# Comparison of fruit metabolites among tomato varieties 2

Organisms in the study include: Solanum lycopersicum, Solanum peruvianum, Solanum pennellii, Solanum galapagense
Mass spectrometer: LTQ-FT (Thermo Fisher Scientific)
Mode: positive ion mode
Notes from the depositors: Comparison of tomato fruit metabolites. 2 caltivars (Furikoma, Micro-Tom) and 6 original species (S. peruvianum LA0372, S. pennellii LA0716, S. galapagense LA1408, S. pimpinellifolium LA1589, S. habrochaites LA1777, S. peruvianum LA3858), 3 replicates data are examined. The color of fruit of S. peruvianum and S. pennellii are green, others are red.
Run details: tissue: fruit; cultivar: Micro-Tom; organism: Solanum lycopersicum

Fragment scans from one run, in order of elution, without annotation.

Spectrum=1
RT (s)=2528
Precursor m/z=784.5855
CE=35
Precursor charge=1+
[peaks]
387.0905 21
502.4650 9
503.7015 27
504.5323 11
520.5523 20
522.4495 17
553.4543 29
559.8925 15
599.5056 50
601.6734 18
643.3019 100
666.1986 18
724.7861 15
766.2527 27

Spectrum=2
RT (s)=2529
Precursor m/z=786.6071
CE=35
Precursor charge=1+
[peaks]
496.4625 5
504.3197 50
506.7507 8
522.3805 33
524.6447 7
550.0688 5
553.8342 77
601.4040 17
645.7278 9
723.6522 9
737.5436 7
750.2110 7
757.4443 7
768.3774 100

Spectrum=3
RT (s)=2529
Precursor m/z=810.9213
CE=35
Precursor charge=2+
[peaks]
665.8276 11
666.5001 16
679.7899 59
680.4174 39
722.6414 21
736.3043 100
736.9225 98
787.8397 21
788.5251 14
793.2501 17
1065.4181 15
1164.4875 30
1165.5024 12
1221.5098 11

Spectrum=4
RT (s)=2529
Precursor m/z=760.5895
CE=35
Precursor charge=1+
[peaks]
307.1963 8
467.5577 13
478.4456 54
479.7075 7
496.4905 35
504.2333 41
548.0207 16
575.5201 100
583.1235 7
592.0643 7
618.7813 6
662.0688 6
662.7490 7
724.1783 11

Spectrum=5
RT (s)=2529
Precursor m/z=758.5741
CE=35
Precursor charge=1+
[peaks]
309.3044 18
321.2522 36
360.3339 19
478.4277 34
496.2325 74
502.4996 100
504.1888 22
553.8210 29
575.5008 29
596.1712 28
617.4580 41
660.4172 73
721.8997 19
740.0106 52

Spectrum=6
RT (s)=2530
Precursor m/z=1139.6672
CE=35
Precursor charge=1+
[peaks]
1010.5028 4
1053.4604 3
1081.5159 100
1082.5131 4
1111.5853 2
1121.5962 36

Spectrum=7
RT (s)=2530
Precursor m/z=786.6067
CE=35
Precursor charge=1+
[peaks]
478.9089 13
502.3695 11
504.5049 54
522.4176 8
524.3810 6
553.3303 48
627.2003 7
645.4344 19
665.5159 11
690.5820 18
699.8565 5
750.5064 5
762.8805 8
768.3005 100

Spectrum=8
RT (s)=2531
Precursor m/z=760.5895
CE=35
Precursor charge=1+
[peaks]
318.0845 10
455.3839 5
478.2836 6
479.3153 7
496.4250 40
502.5184 7
504.4724 36
522.4347 10
547.4803 10
553.3958 12
575.4750 100
662.4305 10
724.4925 12
742.4153 7

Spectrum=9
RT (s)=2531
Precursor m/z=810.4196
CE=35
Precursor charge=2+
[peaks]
665.7815 11
666.4735 7
679.8015 26
680.4716 26
722.5969 15
736.5687 100
737.4351 12
787.8637 12
788.6239 9
793.5029 6
1065.4103 7
1164.4841 20
1165.5389 9
1221.5236 9

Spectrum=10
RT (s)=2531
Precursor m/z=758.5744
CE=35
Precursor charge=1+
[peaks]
277.3113 19
330.9849 47
478.3693 36
479.1304 17
496.4772 100
502.1957 77
573.3664 23
575.3439 15
580.9156 29
599.4736 20
617.0098 23
691.7056 38
722.6141 17
740.0979 30

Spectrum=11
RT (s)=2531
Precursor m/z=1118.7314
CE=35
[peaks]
331.2840 24
457.2196 73
496.7803 24
521.2174 100
610.3533 62
724.8176 17
765.6211 71
776.6001 19
862.4421 52
904.1592 35
917.2869 49
1043.4542 46

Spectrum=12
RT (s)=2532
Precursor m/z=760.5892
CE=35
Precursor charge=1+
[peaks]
382.3979 4
425.0574 12
456.4787 8
478.3488 14
496.4466 27
503.3925 6
504.3115 36
549.0518 9
575.5482 100
577.3907 5
662.7756 11
714.1546 4
716.3716 7
742.5643 10

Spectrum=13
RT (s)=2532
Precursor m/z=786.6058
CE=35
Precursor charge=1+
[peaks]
422.1089 4
504.2120 38
506.2901 11
522.3933 21
532.0249 11
553.8208 100
554.4659 10
603.6462 5
627.6608 12
645.3629 9
669.5032 3
688.5699 6
727.6096 4
768.2996 73

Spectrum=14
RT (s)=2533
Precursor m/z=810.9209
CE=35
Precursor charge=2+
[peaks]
665.9827 12
680.0453 44
680.9570 5
722.5182 11
736.5815 100
737.4540 7
788.1035 16
793.2839 5
794.0208 4
1065.4978 10
1164.5112 16
1165.5320 9
1221.4264 6
1222.5225 4

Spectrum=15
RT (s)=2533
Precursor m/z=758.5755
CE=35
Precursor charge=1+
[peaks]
460.2336 42
478.3499 57
496.4243 52
502.4734 63
538.9741 36
573.5041 89
575.5083 31
579.0958 30
583.7368 33
617.6533 100
658.0933 35
699.3851 22
726.0719 27
740.3885 42

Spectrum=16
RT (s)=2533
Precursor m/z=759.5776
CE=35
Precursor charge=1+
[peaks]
478.4770 35
479.3906 35
496.2535 31
502.3027 51
503.2615 23
527.1035 18
587.0963 17
599.3796 38
659.4332 16
671.1135 29
684.3805 30
722.8901 19
735.2373 28
741.1963 100

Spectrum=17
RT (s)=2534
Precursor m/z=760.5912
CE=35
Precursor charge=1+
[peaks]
434.3491 14
445.2744 8
478.3369 22
496.3651 59
504.4676 45
551.3459 5
562.3329 7
575.5140 100
619.5972 12
644.6965 5
662.6729 7
736.3094 8
738.1079 6
742.4868 16

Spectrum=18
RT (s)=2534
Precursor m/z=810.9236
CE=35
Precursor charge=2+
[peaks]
665.9409 25
679.7892 56
680.4789 50
722.3616 17
723.0790 12
727.7802 14
736.3146 100
736.9614 98
788.1462 33
793.0801 17
1065.5172 15
1164.4866 31
1165.5197 17
1221.4883 11

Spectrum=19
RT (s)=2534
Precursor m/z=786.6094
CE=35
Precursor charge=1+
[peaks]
456.1058 27
502.4302 34
504.4324 66
522.4853 77
524.5021 25
553.4560 74
554.0847 20
601.4932 43
627.2285 42
644.5124 21
645.6536 17
670.0412 20
742.1910 19
768.1834 100

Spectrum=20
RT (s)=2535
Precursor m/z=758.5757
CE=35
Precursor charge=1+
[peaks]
351.3395 19
355.0901 47
442.2648 41
502.2009 25
519.9547 48
554.3754 19
573.4975 100
599.8250 23
617.4413 19
618.2252 23
660.4322 24
722.2839 26
740.0015 21
740.8243 20

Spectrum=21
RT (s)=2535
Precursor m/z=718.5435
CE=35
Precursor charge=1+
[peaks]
577.3961 100

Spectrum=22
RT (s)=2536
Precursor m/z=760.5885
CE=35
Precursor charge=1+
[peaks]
466.9353 7
468.9142 6
478.3937 14
480.3981 6
494.1252 13
496.4197 7
497.7073 5
504.4351 10
575.4321 100
577.3011 19
600.2452 6
619.3043 4
662.3024 14
742.1262 5

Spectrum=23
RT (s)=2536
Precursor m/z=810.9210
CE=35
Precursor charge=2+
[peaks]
666.0486 18
680.0094 79
722.6017 17
727.8664 8
736.2852 100
736.9449 80
788.0775 30
793.5851 13
1065.4406 14
1066.4058 7
1164.5366 28
1165.5338 14
1221.5532 13
1222.6085 7

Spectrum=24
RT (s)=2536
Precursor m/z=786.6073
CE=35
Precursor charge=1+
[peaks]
478.4090 30
504.5033 43
522.3548 38
530.4166 9
553.5399 100
572.3992 14
575.7759 17
584.3586 11
601.7691 24
603.5522 20
627.5527 17
645.4528 24
740.3307 13
768.2368 75

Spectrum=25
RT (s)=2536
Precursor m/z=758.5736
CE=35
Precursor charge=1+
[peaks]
378.4404 12
478.4502 33
496.3849 24
502.3317 100
532.8118 16
573.5582 31
575.5284 10
587.5877 12
599.8062 11
617.1797 35
660.5148 11
679.3702 13
740.1448 18
741.7413 10

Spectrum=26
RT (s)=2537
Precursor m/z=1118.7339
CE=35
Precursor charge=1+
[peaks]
454.8283 30
617.3087 77
747.6450 21
754.0504 40
768.4124 46
786.9033 24
864.3323 57
866.7788 36
938.3969 39
956.5985 100
1022.9271 49
1055.5310 39
1063.1104 19

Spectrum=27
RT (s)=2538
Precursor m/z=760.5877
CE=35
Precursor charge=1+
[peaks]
251.2117 11
325.1960 6
339.1008 13
422.1406 10
423.4874 6
478.4020 17
496.5538 45
503.8952 9
504.5153 27
575.4638 100
577.5212 5
644.1716 8
662.7484 7
736.4163 9

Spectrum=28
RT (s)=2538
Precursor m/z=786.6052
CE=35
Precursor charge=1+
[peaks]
504.3651 61
505.7431 15
522.1718 48
524.4793 11
553.5438 100
554.5041 38
557.8936 17
562.3300 11
601.4777 12
603.5086 12
627.2391 16
680.1620 10
727.6328 12
768.3745 54

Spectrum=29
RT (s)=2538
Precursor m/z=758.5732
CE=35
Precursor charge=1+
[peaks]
307.1266 26
341.0742 41
478.5266 42
496.3295 44
502.4753 55
520.2841 28
548.2706 33
573.5212 69
575.2172 26
685.4308 25
689.4119 23
722.2322 37
736.6692 42
740.4172 100

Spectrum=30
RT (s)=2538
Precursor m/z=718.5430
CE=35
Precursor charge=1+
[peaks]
577.4612 100

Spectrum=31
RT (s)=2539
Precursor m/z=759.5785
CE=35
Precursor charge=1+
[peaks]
479.3970 33
496.3126 42
497.4171 21
502.3332 100
503.4708 20
582.2803 16
618.4034 57
661.5573 23
670.0313 32
670.6943 27
713.6846 30
735.2769 18
740.1690 15
741.4246 85

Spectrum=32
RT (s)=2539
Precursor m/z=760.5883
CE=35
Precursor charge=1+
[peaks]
438.5205 5
445.4424 4
457.2406 6
460.4238 4
474.0037 7
478.3442 7
496.4285 7
498.6628 5
504.2679 24
522.2900 6
575.4254 100
598.4534 6
662.5748 10
724.3588 6

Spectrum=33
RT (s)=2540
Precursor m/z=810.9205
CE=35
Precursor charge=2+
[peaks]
665.8685 15
666.6022 9
679.7991 48
680.4499 42
722.5805 24
727.6253 11
736.2853 100
736.9884 88
788.0963 27
793.5876 14
1065.3904 16
1164.5426 25
1165.6168 24
1221.4829 14

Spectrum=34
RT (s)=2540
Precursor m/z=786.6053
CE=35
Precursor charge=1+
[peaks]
473.1618 12
503.5975 10
504.2919 100
522.3954 74
554.2532 100
581.5933 28
601.5784 39
603.6573 12
645.5743 26
651.2928 19
667.4313 9
689.2925 8
750.6155 10
768.4531 41

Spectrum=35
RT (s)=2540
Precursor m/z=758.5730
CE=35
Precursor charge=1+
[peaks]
340.1558 15
382.1300 12
427.3790 20
445.3745 15
478.3229 19
496.4873 63
502.4247 47
548.6006 26
573.4542 54
617.5801 20
637.2492 14
645.0831 19
669.2200 100
740.0731 55

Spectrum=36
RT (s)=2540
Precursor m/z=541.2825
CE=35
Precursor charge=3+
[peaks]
491.4155 12
497.9323 4
509.6665 10
525.6122 5
680.1057 5
736.5233 100
737.5143 2

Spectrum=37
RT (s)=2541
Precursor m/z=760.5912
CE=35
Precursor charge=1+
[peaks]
242.0251 4
271.1399 3
478.3942 15
495.9286 22
500.0139 3
504.5003 25
553.4891 10
575.5880 100
576.6522 3
615.7850 4
648.4781 7
662.5584 8
728.3444 3
739.4346 4

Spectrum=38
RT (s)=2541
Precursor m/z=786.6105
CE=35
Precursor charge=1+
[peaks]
502.3270 33
504.5272 100
522.3247 63
553.7473 29
575.5746 29
601.6607 27
641.6041 18
645.6332 24
646.4250 65
662.7878 19
714.2267 21
750.1120 43
768.4164 87
769.6475 17

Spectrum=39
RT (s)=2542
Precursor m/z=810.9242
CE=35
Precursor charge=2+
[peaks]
665.9960 16
680.0406 54
680.8717 5
722.6751 13
727.6378 6
736.5626 100
737.4800 9
788.0223 18
793.1285 8
1065.4625 8
1164.5237 20
1165.4890 8
1221.4291 5
1222.4814 6

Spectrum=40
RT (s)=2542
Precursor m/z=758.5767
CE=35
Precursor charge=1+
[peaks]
340.2139 19
478.3472 38
496.4221 34
502.3448 52
573.3965 15
616.5561 13
617.5397 19
619.4012 19
630.6347 22
637.3619 86
669.2336 100
723.3746 43
736.1315 16
740.3448 82

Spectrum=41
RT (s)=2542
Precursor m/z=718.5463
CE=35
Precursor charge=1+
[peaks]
577.4058 100

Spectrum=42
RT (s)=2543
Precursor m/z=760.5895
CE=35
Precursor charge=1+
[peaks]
228.2642 4
317.6934 6
415.0251 5
430.0433 5
478.5419 11
496.2983 26
502.3973 5
504.3740 33
574.9341 6
575.5486 100
617.6746 5
619.4119 14
652.2679 4
699.4489 13

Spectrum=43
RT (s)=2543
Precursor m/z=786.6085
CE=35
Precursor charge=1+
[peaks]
364.1842 13
502.3933 15
504.4911 28
506.3958 7
510.0839 10
522.3079 21
553.8379 100
575.7941 7
601.3934 17
645.4074 22
723.2830 10
739.8663 14
749.2603 9
768.3610 35

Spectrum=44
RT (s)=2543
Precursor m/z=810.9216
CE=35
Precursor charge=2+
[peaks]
666.0165 24
679.7883 47
680.4460 49
722.3030 14
723.0184 16
736.2897 100
736.9727 86
787.9103 20
788.6241 14
1065.4274 14
1164.4817 27
1165.4926 16
1221.4963 11
1222.5298 12

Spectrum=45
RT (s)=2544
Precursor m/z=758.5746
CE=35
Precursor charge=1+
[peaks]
338.3663 13
341.2486 11
453.5486 15
478.3761 24
496.3707 46
502.2328 25
573.4183 60
637.1979 35
650.6431 27
651.4014 16
668.6116 23
669.3959 100
723.2950 12
740.2463 40

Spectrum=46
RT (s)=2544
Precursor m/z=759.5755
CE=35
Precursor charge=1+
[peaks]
355.8871 24
383.2090 15
396.3253 13
455.0683 16
478.3732 13
496.5273 37
503.3303 58
584.3620 14
638.4072 39
652.3283 20
669.3787 13
670.3141 100
735.1830 17
741.4944 69

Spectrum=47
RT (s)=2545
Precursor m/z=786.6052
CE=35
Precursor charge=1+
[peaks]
478.5546 20
502.4824 20
504.3829 100
522.4404 52
547.0275 13
549.0275 15
560.7973 12
563.2113 10
603.5289 30
624.0293 10
631.9580 26
736.2831 13
768.2705 36
769.6244 13

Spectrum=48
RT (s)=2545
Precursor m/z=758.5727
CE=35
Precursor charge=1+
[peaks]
338.0965 10
427.2230 16
496.5118 15
502.3251 29
520.2532 9
533.3067 9
573.5446 20
608.0444 18
617.7530 10
636.2718 9
637.2393 25
669.4003 100
723.1768 18
740.3959 48

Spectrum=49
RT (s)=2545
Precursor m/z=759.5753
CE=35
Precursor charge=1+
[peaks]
356.1044 17
456.1298 14
496.2958 20
497.2908 22
502.3951 20
505.3443 15
618.5160 15
636.3113 26
638.3502 43
670.2782 100
724.5668 13
735.4539 15
736.9054 15
741.3431 80

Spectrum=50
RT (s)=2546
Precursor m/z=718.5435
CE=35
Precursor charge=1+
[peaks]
577.4059 100

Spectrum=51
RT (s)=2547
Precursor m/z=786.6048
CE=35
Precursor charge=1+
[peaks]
477.3740 13
504.4592 100
505.3103 14
506.3657 20
522.3660 56
553.5467 83
554.1578 47
599.6349 28
603.5128 19
645.2256 34
707.3727 19
714.0461 14
768.4119 55
769.5137 16

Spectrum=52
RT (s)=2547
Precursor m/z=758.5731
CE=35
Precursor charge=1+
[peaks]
341.3812 8
356.2765 13
427.0490 13
466.3157 14
478.4511 19
496.3079 23
502.4886 25
534.3304 13
573.6953 15
637.2509 46
651.2211 9
669.2062 100
723.2501 16
740.4534 44

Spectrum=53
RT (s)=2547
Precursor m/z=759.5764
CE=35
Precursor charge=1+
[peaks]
313.3520 17
478.2408 34
502.3089 35
577.5666 22
618.4327 31
636.3916 42
638.3100 62
652.3559 44
669.7973 67
670.4897 100
713.2764 18
724.5026 65
735.1010 26
741.3738 76

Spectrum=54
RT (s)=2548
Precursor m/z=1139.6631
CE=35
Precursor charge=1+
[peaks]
914.4998 2
1010.6239 4
1053.6304 2
1081.5745 100
1082.5095 3
1111.5653 3
1121.5779 41

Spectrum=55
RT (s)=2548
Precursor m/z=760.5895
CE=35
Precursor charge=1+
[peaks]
330.2682 5
350.4044 5
457.4208 6
473.2515 6
478.3812 15
496.5751 15
504.5567 18
575.3648 100
577.5671 10
599.5473 5
642.1971 10
686.3080 5
725.4828 6
742.5822 9

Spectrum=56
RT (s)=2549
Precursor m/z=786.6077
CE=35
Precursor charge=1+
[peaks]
445.2896 34
502.3776 13
504.4963 89
506.5583 23
521.2458 12
530.1851 32
553.6593 100
575.7109 13
601.6489 27
604.0242 20
645.1634 48
655.6143 17
727.3395 19
768.2571 11

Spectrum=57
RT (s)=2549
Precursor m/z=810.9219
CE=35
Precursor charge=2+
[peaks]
665.9764 12
680.0234 53
722.3437 9
723.0468 10
727.7123 6
736.5455 100
737.4440 16
787.8360 11
788.5644 12
793.2139 9
1065.3721 9
1164.4470 18
1165.4629 13
1221.4747 6

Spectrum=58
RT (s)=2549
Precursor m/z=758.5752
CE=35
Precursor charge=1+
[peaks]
338.3629 16
466.2125 15
478.4072 42
496.3918 36
502.4896 43
533.3363 19
534.3063 41
573.4878 28
637.4849 27
668.3607 26
669.2374 100
714.4782 15
723.4474 12
740.4432 64

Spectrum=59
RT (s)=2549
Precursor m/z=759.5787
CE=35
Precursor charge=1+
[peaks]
367.3549 23
466.6734 24
471.3163 17
479.4190 24
502.7224 26
503.5482 23
535.2485 25
618.2820 19
652.0707 38
667.9354 23
669.9302 59
670.5410 83
723.8673 16
741.2937 100

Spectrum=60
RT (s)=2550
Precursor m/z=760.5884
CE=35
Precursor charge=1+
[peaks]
462.2736 6
478.3996 28
496.3800 23
501.9164 4
504.3187 37
547.3151 5
570.1867 7
575.5195 100
577.2042 6
605.3038 9
613.0102 5
618.9607 6
625.4501 11
681.5289 5
